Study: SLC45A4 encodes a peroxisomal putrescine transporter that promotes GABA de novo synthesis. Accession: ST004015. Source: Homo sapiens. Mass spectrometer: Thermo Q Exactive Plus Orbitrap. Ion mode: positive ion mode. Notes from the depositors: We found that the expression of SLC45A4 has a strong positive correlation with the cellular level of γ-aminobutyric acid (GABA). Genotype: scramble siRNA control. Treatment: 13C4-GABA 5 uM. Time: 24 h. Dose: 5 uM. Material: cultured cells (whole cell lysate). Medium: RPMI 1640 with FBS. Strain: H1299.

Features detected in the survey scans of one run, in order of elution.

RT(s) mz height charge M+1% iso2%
358 170.154 9.2e4 - - -
358 232.011 7.2e4 - - -
358 114.055 6.9e4 - - -
358 505.133 5.0e4 - - -
358 429.147 5.0e4 - - -
358 234.169 3.6e4 - - -
358 144.102 3.4e4 - - -
358 263.106 1.8e5 - - -
358 198.061 1.5e5 - - -
358 139.123 1.1e5 - - -
358 107.090 5.0e4 - - -
358 99.056 4.7e4 - - -
358 240.167 4.7e4 - - -
358 152.100 4.2e4 - - -
358 201.001 4.1e4 - - -
358 248.169 3.4e4 - - -
359 222.079 2.4e5 - - -
359 164.141 1.3e5 - - -
359 415.206 9.6e4 - - -
359 121.087 8.0e4 - - -
359 206.146 6.8e4 - - -
359 166.135 5.8e4 - - -
359 241.085 4.4e4 - - -
359 329.101 4.1e4 - - -
359 465.079 3.8e4 - - -
359 199.169 3.3e4 - - -
359 140.107 3.1e4 - - -
359 476.285 1.5e5 1 30 -
359 157.097 7.8e4 - - -
359 215.157 3.5e4 - - -
359 146.117 2.9e5 - - -
359 117.068 2.5e5 - - -
359 77.100 6.9e4 - - -
359 489.155 6.5e4 - - -
359 167.964 5.3e4 - - -
359 406.159 5.1e4 - - -
359 351.117 5.0e4 - - -
359 141.138 3.9e4 - - -
359 166.107 3.5e4 - - -
360 407.165 2.0e5 - - -
360 126.116 1.4e5 - - -
360 222.112 5.6e4 - - -
360 128.125 5.1e4 - - -
360 113.071 4.5e4 - - -
360 231.607 4.4e4 - - -
360 392.190 4.3e4 - - -
360 470.248 4.1e4 - - -
360 158.165 1.7e5 - - -
360 354.168 1.2e5 - - -
360 399.229 4.6e4 - - -
360 142.134 4.3e4 - - -
360 187.120 2.8e5 - - -
360 129.128 2.3e5 - - -
360 374.092 8.6e4 - - -
360 157.079 6.2e4 - - -
360 138.052 5.1e4 - - -
360 194.589 5.1e4 - - -
360 293.106 4.8e4 - - -
360 186.112 4.6e4 - - -
360 117.087 4.4e4 - - -
360 172.133 3.8e4 - - -
360 241.101 3.8e4 - - -
360 201.001 3.8e4 - - -
360 169.133 3.6e4 - - -
360 347.144 3.3e4 - - -
361 239.665 1.5e5 - - -
361 104.071 7.8e4 - - -
361 392.027 6.4e4 - - -
361 240.109 5.9e4 - - -
361 362.210 5.4e4 - - -
361 235.628 5.3e4 - - -
361 157.133 4.8e4 - - -
361 90.055 4.4e4 - - -
361 410.140 4.2e4 - - -
361 469.251 3.2e4 - - -
361 333.128 2.8e5 - - -
361 390.070 1.3e5 - - -
361 278.122 1.3e5 - - -
361 391.188 1.1e5 - - -
361 85.077 9.1e4 - - -
361 127.087 8.7e4 - - -
361 336.103 7.6e4 - - -
361 408.308 6.8e4 - - -
361 484.325 6.8e4 - - -
361 233.621 5.5e4 - - -
361 332.123 5.1e4 - - -
361 207.992 4.7e4 - - -
361 257.143 4.2e4 - - -
361 252.180 4.2e4 - - -
361 450.091 4.1e4 - - -
361 294.106 4.0e4 - - -
361 223.173 3.8e4 - - -
361 274.660 3.6e4 - - -
361 291.096 2.3e5 - - -
361 484.224 1.5e5 - - -
361 215.109 1.1e5 - - -
361 297.158 1.0e5 - - -
361 284.163 7.7e4 - - -
361 270.639 6.3e4 - - -
361 320.656 4.6e4 - - -
361 417.229 4.2e4 - - -
361 235.012 4.2e4 - - -
361 289.612 3.9e4 - - -
361 180.138 3.7e4 - - -
361 420.277 3.6e4 - - -
362 352.123 2.7e5 - - -
362 275.118 1.4e5 - - -
362 374.105 9.8e4 - - -
362 122.099 7.0e4 - - -
362 195.624 5.7e4 - - -
362 145.097 5.3e4 - - -
362 523.175 3.9e4 - - -
362 211.012 2.2e5 - - -
362 298.107 1.0e5 - - -
362 425.208 8.3e4 - - -
362 211.161 7.5e4 - - -
362 328.644 5.1e4 - - -
362 309.671 5.0e4 - - -
362 409.231 4.3e4 - - -
362 258.169 3.7e4 - - -
362 464.307 3.5e4 - - -
362 223.096 3.2e4 - - -
362 296.095 3.7e4 - - -
363 478.323 2.9e5 1 21 -
363 100.087 8.2e4 - - -
363 165.112 3.9e4 - - -
363 125.107 3.7e4 - - -
363 195.152 8.2e4 - - -
363 176.152 5.4e4 - - -
363 189.087 3.7e4 - - -
363 287.220 3.2e4 - - -
363 168.154 1.9e5 - - -
363 173.053 1.1e5 - - -
363 91.053 3.5e4 - - -
363 251.994 3.3e4 - - -
364 314.083 1.5e5 - - -
364 141.065 4.8e4 - - -
364 349.971 4.5e4 - - -
364 472.070 3.5e4 - - -
364 358.012 3.4e4 - - -
364 330.058 2.6e5 - - -
364 390.079 1.7e5 - - -
364 154.645 7.3e4 - - -
364 236.016 4.4e4 - - -
364 273.073 3.4e4 - - -
364 200.971 3.3e4 - - -
364 302.196 3.3e4 - - -
364 248.149 3.1e4 - - -
364 234.088 9.2e4 - - -
364 266.018 4.6e4 - - -
364 334.920 4.5e4 - - -
365 160.181 4.9e4 - - -
365 176.008 4.6e4 - - -
365 329.052 4.3e4 - - -
365 298.948 3.5e4 - - -
365 428.035 6.4e4 - - -
365 214.962 1.2e5 - - -
365 488.056 4.9e4 - - -
365 292.853 4.9e4 - - -
365 277.826 3.6e4 - - -
366 205.047 3.3e4 - - -
366 162.899 1.0e5 - - -
366 200.945 3.3e4 - - -
366 360.813 3.2e4 - - -
366 191.050 8.8e4 - - -
366 432.840 6.6e4 - - -
367 159.659 1.0e5 - - -
367 530.816 7.3e4 - - -
367 303.120 3.7e4 - - -
367 287.088 3.3e4 - - -
367 247.948 3.3e4 - - -
367 115.619 9.3e4 - - -
367 576.699 5.1e4 - - -
367 214.925 4.0e4 - - -
367 277.104 1.1e5 - - -
367 107.120 1.1e5 - - -
367 320.892 1.0e5 - - -
367 212.015 1.0e5 - - -
367 136.888 6.6e4 - - -
367 130.123 6.3e4 - - -
367 241.083 5.7e4 - - -
367 204.927 5.1e4 - - -
367 258.878 5.1e4 - - -
367 101.116 5.0e4 - - -
367 315.897 3.4e4 - - -
368 232.810 1.2e5 - - -
368 347.182 1.0e5 - - -
368 416.873 8.2e4 - - -
368 448.872 6.9e4 - - -
368 314.844 6.8e4 - - -
368 454.831 3.8e4 - - -
368 289.959 1.6e5 - - -
368 112.896 1.4e5 - - -
368 194.855 1.4e5 - - -
368 302.904 7.1e4 - - -
368 322.891 6.5e4 - - -
368 234.082 6.3e4 - - -
368 380.924 5.0e4 - - -
368 287.125 4.8e4 - - -
368 379.928 4.8e4 - - -
